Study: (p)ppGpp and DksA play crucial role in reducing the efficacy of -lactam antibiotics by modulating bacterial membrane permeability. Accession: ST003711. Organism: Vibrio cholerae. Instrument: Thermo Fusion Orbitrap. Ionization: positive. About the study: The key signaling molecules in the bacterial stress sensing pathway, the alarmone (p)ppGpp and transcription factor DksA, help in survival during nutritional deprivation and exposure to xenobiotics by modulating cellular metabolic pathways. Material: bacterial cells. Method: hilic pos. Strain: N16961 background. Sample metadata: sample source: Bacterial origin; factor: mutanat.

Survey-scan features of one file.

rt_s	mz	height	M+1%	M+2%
256	224.793	5.4e3	-	-
256	375.224	5.4e3	-	-
256	189.890	5.3e3	-	-
257	282.049	3.2e4	-	-
257	99.092	2.0e4	-	-
257	818.359	1.1e4	-	-
257	398.644	8.5e3	-	-
257	207.159	4.5e3	-	-
259	320.288	8.9e3	-	-
259	869.483	6.3e3	-	-
259	139.070	6.3e3	-	-
259	255.243	6.2e3	-	-
259	372.319	4.7e3	-	-
261	121.040	6.1e4	-	-
261	140.047	2.3e4	-	-
261	316.176	8.6e3	-	-
261	238.993	8.3e3	-	-
261	259.165	8.3e3	-	-
261	622.439	5.1e3	-	-
261	478.762	4.3e3	-	-
263	260.761	3.5e4	-	-
263	320.717	2.7e4	-	-
263	334.693	2.6e4	-	-
263	254.967	2.2e4	-	-
263	318.720	1.8e4	-	-
263	287.780	1.2e4	-	-
263	408.626	1.2e4	-	-
263	248.781	8.0e3	-	-
263	195.123	6.2e3	-	-
263	404.829	6.1e3	-	-
263	345.739	6.0e3	-	-
263	297.121	5.0e3	-	-
263	98.975	4.9e3	-	-
264	250.201	3.9e4	-	-
264	123.079	2.6e4	-	-
264	185.165	2.1e4	-	-
264	436.254	6.8e3	-	-
264	359.984	6.7e3	-	-
264	526.541	6.7e3	-	-
264	158.096	5.4e3	-	-
